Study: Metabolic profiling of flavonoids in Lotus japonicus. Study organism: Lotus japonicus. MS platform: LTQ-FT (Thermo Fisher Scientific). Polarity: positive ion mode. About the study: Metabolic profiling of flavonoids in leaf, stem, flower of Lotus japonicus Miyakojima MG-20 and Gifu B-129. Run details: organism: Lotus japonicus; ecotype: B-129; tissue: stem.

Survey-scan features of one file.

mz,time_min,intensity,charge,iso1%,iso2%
224.7348,33.44,5.4e3,-,-,-
681.2773,33.50,2.9e4,-,-,-
1103.6620,33.50,9.0e3,-,-,-
1142.6583,33.50,7.7e3,-,-,-
309.9982,33.50,5.8e3,-,-,-
229.1407,33.50,3.6e3,-,-,-
380.0277,33.57,6.5e3,-,-,-
578.3122,33.57,4.5e3,-,-,-
1124.8064,33.57,3.4e3,-,-,-
612.8194,33.63,1.8e4,-,-,-
811.3967,33.63,1.1e4,-,-,-
367.2337,33.63,5.7e3,-,-,-
869.2722,33.70,2.2e4,-,-,-
393.1756,33.76,2.4e4,-,-,-
405.7096,33.76,7.9e3,-,-,-
367.2319,33.76,6.1e3,-,-,-
294.2639,33.82,3.3e4,1,17,-
374.8962,33.82,1.6e4,3,40,-
280.9241,33.82,8.6e3,-,-,-
562.3604,33.82,7.3e3,-,-,-
1124.6116,33.86,1.7e4,1,45,-
889.1766,33.86,1.3e4,-,-,-
1110.6670,33.86,1.1e4,-,-,-
224.1856,33.86,9.6e3,-,-,-
1123.7947,33.86,7.7e3,-,-,-
305.1428,33.86,7.5e3,-,-,-
545.1657,33.86,7.4e3,-,-,-
235.1805,33.89,3.6e4,-,-,-
614.6417,33.89,3.3e4,2,50,-
1227.2804,33.89,2.7e4,1,71,-
374.5652,33.89,2.4e4,3,54,-
1189.3243,33.89,2.0e4,-,-,-
605.6451,33.89,1.8e4,2,51,-
308.5759,33.89,1.4e4,-,-,-
550.8405,33.89,1.1e4,2,63,-
455.6098,33.89,1.0e4,-,-,-
455.8613,33.89,9.4e3,-,-,-
281.1756,33.89,7.2e3,-,-,-
1139.6899,33.89,7.2e3,-,-,-
1123.5401,33.89,6.2e3,-,-,-
540.1902,33.93,3.6e4,-,-,-
562.8436,33.93,2.9e4,-,-,-
617.1358,33.93,2.6e4,1,28,-
633.1223,33.93,2.6e4,-,-,-
308.5744,33.93,1.9e4,-,-,-
297.5890,33.93,1.7e4,-,-,-
770.3385,33.93,1.3e4,-,-,-
867.9073,33.93,1.2e4,-,-,-
410.2025,33.93,1.1e4,-,-,-
308.5719,33.93,9.0e3,-,-,-
207.1593,33.93,7.9e3,-,-,-
622.1256,33.97,1.8e4,-,-,-
358.0865,33.97,1.7e4,-,-,-
813.2448,33.97,1.5e4,-,-,-
266.2300,34.01,1.0e4,-,-,-
405.2104,34.01,1.0e4,-,-,-
260.1129,34.01,6.6e3,-,-,-
235.1805,34.04,3.1e4,-,-,-
841.2405,34.04,2.1e4,1,52,-
570.8308,34.04,6.0e3,-,-,-
586.2169,34.09,1.7e4,-,-,-
569.1901,34.09,1.1e4,-,-,-
377.0417,34.13,2.5e4,-,-,-
304.6409,34.13,2.2e4,-,-,-
550.8405,34.13,1.3e4,-,-,-
821.4057,34.13,1.2e4,2,77,-
405.4593,34.13,1.1e4,-,-,-
563.1764,34.13,1.0e4,-,-,-
803.2032,34.13,8.2e3,-,-,-
367.2356,34.13,5.4e3,-,-,-
374.1449,34.18,9.8e3,-,-,-
647.1588,34.22,3.2e4,-,-,-
382.0294,34.22,5.9e3,-,-,-
507.2123,34.28,3.8e4,-,-,-
1241.3178,34.28,2.4e4,-,-,-
312.5886,34.28,1.8e4,-,-,-
312.5859,34.28,1.1e4,-,-,-
321.1445,34.28,9.4e3,-,-,-
551.3388,34.28,6.1e3,-,-,-
297.5811,34.32,3.8e4,2,52,-
586.2538,34.32,3.0e4,-,-,-
317.6146,34.32,2.7e4,2,57,-
1229.3926,34.32,2.7e4,-,-,-
691.2004,34.32,2.1e4,-,-,-
1189.3247,34.32,2.1e4,1,54,-
298.0840,34.32,1.7e4,-,-,-
643.1785,34.32,1.7e4,-,-,-
335.1332,34.32,1.6e4,-,-,-
337.6139,34.32,1.5e4,-,-,-
1136.5341,34.32,1.4e4,1,105,-
781.2920,34.32,1.2e4,-,-,-
281.1718,34.32,7.3e3,-,-,-
224.1855,34.32,7.1e3,-,-,-
596.1492,34.32,6.9e3,-,-,-
223.4221,34.32,4.5e3,-,-,-
503.1915,34.36,3.6e4,-,-,-
947.3296,34.36,3.4e4,-,-,-
335.1360,34.36,3.2e4,2,36,-
341.1386,34.36,2.8e4,-,-,-
515.1739,34.36,1.6e4,-,-,-
223.4257,34.36,9.1e3,-,-,-
211.7434,34.36,7.4e3,-,-,-
337.6104,34.36,7.1e3,-,-,-
223.4243,34.36,6.8e3,-,-,-
281.1663,34.36,4.5e3,-,-,-
559.3538,34.36,4.2e3,-,-,-
510.2185,34.40,2.3e4,-,-,-
1123.6072,34.40,2.3e4,-,-,-
490.2287,34.40,2.2e4,-,-,-
818.4130,34.40,8.0e3,-,-,-
1101.6285,34.40,7.2e3,-,-,-
551.8471,34.40,5.2e3,-,-,-
475.2176,34.44,2.0e4,-,-,-
252.2169,34.44,7.5e3,-,-,-
270.1411,34.44,5.1e3,-,-,-
411.1389,34.49,3.7e4,-,-,-
732.3083,34.49,1.9e4,-,-,-
1123.5481,34.49,5.6e3,1,88,-
428.1666,34.54,2.0e4,-,-,-
304.6402,34.54,1.9e4,2,42,-
229.6108,34.54,7.2e3,-,-,-
510.1795,34.58,3.0e4,-,-,-
294.2640,34.58,2.7e4,-,-,-
477.2332,34.58,2.6e4,-,-,-
494.2519,34.58,2.0e4,-,-,-
378.0296,34.58,1.7e4,-,-,-
812.4209,34.58,9.9e3,-,-,-
803.2036,34.58,8.8e3,-,-,-
224.1856,34.58,6.8e3,-,-,-
375.2256,34.58,6.6e3,-,-,-
229.1410,34.58,6.2e3,-,-,-
247.1288,34.58,6.1e3,-,-,-
280.9238,34.58,5.4e3,-,-,-
203.0934,34.58,4.9e3,-,-,-
266.2301,34.66,1.2e4,-,-,-
955.2489,34.66,1.1e4,-,-,-
559.8559,34.66,2.9e3,-,-,-
282.5762,34.70,2.0e4,-,-,-
814.2760,34.70,1.7e4,-,-,-
477.1972,34.70,1.3e4,-,-,-
267.2361,34.70,8.2e3,-,-,-
203.0950,34.70,5.6e3,-,-,-
562.8359,34.74,1.3e4,-,-,-
380.0275,34.74,8.4e3,-,-,-
367.2344,34.74,5.0e3,-,-,-
1122.7331,34.74,4.4e3,-,-,-
1238.5826,34.78,2.5e4,1,60,-
433.1132,34.78,9.0e3,-,-,-
903.2560,34.83,3.4e4,-,-,-
235.1805,34.87,3.8e4,1,19,-
705.2373,34.87,2.2e4,-,-,-
377.0416,34.87,2.0e4,-,-,-
681.2615,34.87,2.0e4,-,-,-
665.2449,34.87,1.5e4,-,-,-
774.2626,34.87,1.3e4,-,-,-
340.6390,34.87,1.0e4,-,-,-
250.2094,34.87,8.8e3,-,-,-
609.2593,34.87,6.6e3,-,-,-
563.3358,34.87,4.1e3,-,-,-
475.2177,34.92,1.1e4,-,-,-
811.2297,34.92,9.3e3,-,-,-
809.2483,34.98,3.4e4,1,47,-
379.0387,34.98,2.3e4,-,-,-
791.2588,34.98,2.1e4,-,-,-
492.2442,34.98,1.7e4,-,-,-
549.2447,34.98,1.5e4,-,-,-
305.5812,34.98,1.3e4,-,-,-
224.1856,34.98,9.6e3,-,-,-
305.5782,34.98,8.2e3,-,-,-
570.3337,34.98,3.7e3,-,-,-
589.2473,35.02,3.8e4,1,26,-
547.1637,35.02,3.6e4,-,-,-
561.2160,35.02,3.1e4,1,26,-
260.1129,35.02,8.5e3,-,-,-
367.5679,35.02,4.0e3,-,-,-
911.2828,35.06,1.9e4,-,-,-
1151.5019,35.06,5.5e3,-,-,-
741.2054,35.13,1.1e4,-,-,-
559.8642,35.13,8.4e3,-,-,-
252.2169,35.13,7.4e3,-,-,-
1142.6589,35.13,6.7e3,-,-,-
569.8277,35.13,6.5e3,-,-,-
862.2994,35.19,2.9e4,-,-,-
297.0970,35.19,2.4e4,-,-,-
832.2905,35.19,2.1e4,-,-,-
540.6127,35.19,1.7e4,-,-,-
1103.6626,35.19,1.4e4,-,-,-
1126.6450,35.19,1.3e4,-,-,-
1173.5326,35.19,1.1e4,-,-,-
559.3539,35.19,7.9e3,-,-,-
223.5218,35.19,6.1e3,-,-,-
367.2312,35.19,5.7e3,-,-,-
765.2039,35.25,1.7e4,-,-,-
570.8278,35.25,9.8e3,-,-,-
821.9075,35.25,7.7e3,-,-,-
207.1591,35.25,6.7e3,-,-,-
1151.5495,35.32,3.8e4,1,58,-
609.2685,35.32,3.7e4,-,-,-
1003.3303,35.32,2.3e4,-,-,-
405.4593,35.32,1.3e4,-,-,-
934.2823,35.32,1.2e4,-,-,-
563.3453,35.32,8.7e3,-,-,-
250.2093,35.32,8.5e3,-,-,-
224.7347,35.32,5.8e3,-,-,-
378.0304,35.38,2.1e4,-,-,-
683.2930,35.38,1.8e4,-,-,-
811.3967,35.38,8.6e3,-,-,-
1174.5362,35.38,7.6e3,-,-,-
971.4856,35.38,6.9e3,-,-,-
551.8461,35.38,5.5e3,-,-,-
557.2572,35.44,2.1e4,-,-,-
1102.6320,35.44,4.7e3,-,-,-
280.9219,35.51,8.8e3,-,-,-
609.2588,35.51,5.3e3,-,-,-
1124.7642,35.51,4.2e3,-,-,-
543.1841,35.57,2.9e4,-,-,-
294.2640,35.57,2.7e4,-,-,-
802.2722,35.57,1.1e4,-,-,-
367.2372,35.57,5.2e3,-,-,-
595.1660,35.64,3.6e4,1,38,-
640.2245,35.64,3.1e4,-,-,-
340.5837,35.64,2.0e4,-,-,-
1124.6116,35.64,1.8e4,-,-,-
510.1791,35.64,1.0e4,-,-,-
340.5803,35.64,9.4e3,-,-,-
1140.6107,35.64,8.5e3,-,-,-
1123.8016,35.64,5.8e3,-,-,-
675.1903,35.68,2.9e4,-,-,-
635.1973,35.68,2.8e4,-,-,-
266.2298,35.68,1.3e4,-,-,-
605.1870,35.68,1.2e4,-,-,-
810.8766,35.68,3.3e3,-,-,-
374.1412,35.73,2.5e4,-,-,-
681.2772,35.73,2.5e4,-,-,-
1163.5669,35.73,2.0e4,-,-,-
405.2080,35.73,1.7e4,2,37,-
405.4545,35.73,8.1e3,-,-,-
367.2355,35.73,5.6e3,-,-,-
559.3694,35.73,4.9e3,-,-,-
304.6409,35.77,2.3e4,-,-,-
447.1289,35.77,1.7e4,-,-,-
613.3213,35.77,8.5e3,-,-,-
1118.6810,35.83,2.0e4,1,56,-
367.2297,35.83,7.5e3,-,-,-
374.5494,35.83,4.2e3,-,-,-
378.0304,35.90,2.3e4,-,-,-
533.2020,35.90,2.2e4,-,-,-
815.2611,35.90,1.6e4,-,-,-
550.8411,35.90,1.5e4,2,44,-
837.2432,35.90,1.2e4,-,-,-
1163.4007,35.90,1.2e4,2,150,-
281.1703,35.90,6.9e3,-,-,-
611.2628,35.90,6.0e3,-,-,-
272.1914,35.96,1.0e4,-,-,-
260.1128,35.96,7.5e3,-,-,-
711.1602,36.02,2.3e4,-,-,-
1147.7579,36.02,2.0e4,-,-,-
997.4868,36.02,1.8e4,-,-,-
1087.6827,36.02,1.0e4,-,-,-
818.9155,36.02,8.9e3,-,-,-
519.2313,36.02,4.8e3,-,-,-
811.9202,36.08,2.9e4,-,-,-
733.1594,36.08,2.9e4,-,-,-
294.2640,36.08,2.5e4,-,-,-
821.4066,36.08,1.2e4,-,-,-
857.2476,36.08,1.1e4,-,-,-
203.0953,36.08,6.8e3,-,-,-
380.1336,36.15,3.3e4,-,-,-
405.1546,36.15,2.7e4,-,-,-
405.4615,36.15,1.1e4,-,-,-
559.8643,36.15,8.5e3,-,-,-
1120.6870,36.15,7.0e3,-,-,-
405.7108,36.15,6.4e3,-,-,-
270.1375,36.15,4.1e3,-,-,-
252.0865,36.20,2.9e4,-,-,-
377.0416,36.20,2.3e4,-,-,-
810.3763,36.20,5.5e3,-,-,-
561.8629,36.20,4.4e3,-,-,-
514.2863,36.26,3.3e4,-,-,-
1146.7554,36.26,2.0e4,-,-,-
475.2181,36.26,1.4e4,-,-,-
1123.5340,36.26,5.0e3,-,-,-
497.1998,36.30,3.6e4,-,-,-
681.2778,36.30,2.3e4,-,-,-
294.2639,36.30,2.0e4,-,-,-
391.2845,36.30,1.1e4,-,-,-
223.5254,36.30,8.7e3,-,-,-
281.1713,36.30,8.1e3,-,-,-
761.2271,36.37,3.3e4,-,-,-
224.7347,36.37,4.2e3,-,-,-
327.1075,36.43,3.2e4,-,-,-
550.8491,36.43,3.0e4,1,47,-
376.0327,36.43,2.2e4,-,-,-
1118.6816,36.43,1.6e4,-,-,-
559.3626,36.43,1.4e4,-,-,-
1165.5314,36.43,1.2e4,-,-,-
812.4207,36.43,1.2e4,-,-,-
726.2609,36.49,1.9e4,-,-,-
804.2932,36.49,1.5e4,-,-,-
1121.7318,36.49,9.1e3,-,-,-
517.1895,36.56,2.8e4,-,-,-
477.1970,36.56,2.2e4,-,-,-
374.5616,36.61,2.5e4,3,62,-
229.1411,36.61,9.4e3,-,-,-
308.1162,36.61,7.1e3,-,-,-
294.2639,36.65,2.3e4,-,-,-
550.8411,36.65,1.5e4,2,45,-
367.2356,36.65,8.0e3,-,-,-
281.1708,36.65,7.5e3,-,-,-
375.2277,36.65,6.2e3,-,-,-
1195.2921,36.69,1.8e4,-,-,-
216.5560,36.69,1.7e4,-,-,-
579.1324,36.69,1.5e4,1,36,-
374.9014,36.69,1.0e4,3,53,-
579.2153,36.69,9.0e3,-,-,-
588.1548,36.69,6.7e3,-,-,-
362.6151,36.73,3.3e4,2,48,-
619.1599,36.73,2.6e4,-,-,-
1017.3448,36.73,2.4e4,-,-,-
1325.3764,36.73,2.2e4,-,-,-
216.5568,36.73,2.0e4,-,-,-
362.6114,36.73,1.7e4,2,35,-
380.0272,36.73,8.5e3,-,-,-
589.6598,36.76,3.2e4,2,60,-
1211.2545,36.76,2.2e4,-,-,-
589.6499,36.76,1.5e4,-,-,-
1035.2358,36.76,1.4e4,-,-,-
300.5760,36.76,9.5e3,-,-,-
1176.2590,36.76,8.1e3,-,-,-
260.1129,36.76,8.0e3,-,-,-
1123.6066,36.80,2.8e4,-,-,-
579.1982,36.80,2.3e4,-,-,-
377.0416,36.80,2.2e4,-,-,-
665.2075,36.80,1.2e4,-,-,-
224.1858,36.80,1.1e4,-,-,-
887.1997,36.80,1.0e4,2,85,-
563.3453,36.80,9.7e3,-,-,-
588.4073,36.80,8.7e3,-,-,-
393.1124,36.80,8.3e3,-,-,-
443.6140,36.80,7.5e3,-,-,-
443.8651,36.80,7.2e3,-,-,-
888.7316,36.84,3.1e4,-,-,-
289.5913,36.84,1.9e4,-,-,-
715.1436,36.84,1.6e4,-,-,-
889.1774,36.84,1.3e4,-,-,-
290.5878,36.84,1.2e4,-,-,-
443.6084,36.84,4.9e3,-,-,-
956.3410,36.88,1.3e4,-,-,-
601.1414,36.88,1.1e4,-,-,-
375.6243,36.88,7.7e3,-,-,-
590.1507,36.88,6.7e3,-,-,-
791.2376,36.92,3.7e4,-,-,-
740.2403,36.92,1.6e4,-,-,-
786.2605,36.92,1.1e4,-,-,-
271.1844,36.92,8.7e3,-,-,-
405.7106,36.92,8.1e3,-,-,-
281.1674,36.92,5.5e3,-,-,-
607.2390,36.95,2.4e4,-,-,-
536.2338,36.95,1.2e4,-,-,-
761.2268,36.99,3.7e4,-,-,-
757.2748,36.99,3.5e4,-,-,-
647.2314,36.99,2.5e4,-,-,-
642.2763,36.99,2.0e4,-,-,-
374.8966,36.99,1.5e4,3,36,-
765.2244,36.99,1.4e4,-,-,-
519.2073,36.99,1.3e4,-,-,-
756.2527,36.99,9.1e3,-,-,-
1125.6120,36.99,8.3e3,-,-,-
730.2925,37.03,2.5e4,-,-,-
294.2640,37.03,2.4e4,-,-,-
805.2170,37.03,1.4e4,-,-,-
1158.3844,37.03,1.2e4,-,-,-
613.3208,37.03,1.0e4,-,-,-
236.1839,37.03,6.4e3,-,-,-
304.5897,37.03,6.4e3,-,-,-
876.2771,37.08,2.1e4,-,-,-
377.0415,37.08,2.1e4,-,-,-
304.6419,37.08,1.7e4,2,33,-
1123.7940,37.08,4.3e3,-,-,-
570.3256,37.13,1.3e4,-,-,-
639.1925,37.17,2.2e4,-,-,-
551.8546,37.17,1.5e4,-,-,-
786.3023,37.17,1.3e4,-,-,-
1128.3748,37.26,2.6e4,1,73,-
877.2399,37.26,2.3e4,-,-,-
430.1420,37.26,2.2e4,2,27,-
419.1703,37.26,2.0e4,-,-,-
670.2348,37.26,1.1e4,-,-,-
405.4622,37.26,7.4e3,-,-,-
305.1419,37.32,8.5e3,-,-,-
1123.7801,37.32,6.5e3,-,-,-
569.8279,37.32,5.8e3,-,-,-
449.1081,37.36,3.6e4,-,-,-
1123.6078,37.36,2.4e4,1,76,-
374.8917,37.36,1.6e4,-,-,-
758.7207,37.36,1.3e4,-,-,-
252.0886,37.36,1.3e4,-,-,-
564.2079,37.36,1.2e4,-,-,-
280.9222,37.36,1.1e4,-,-,-
1140.6118,37.36,5.8e3,-,-,-
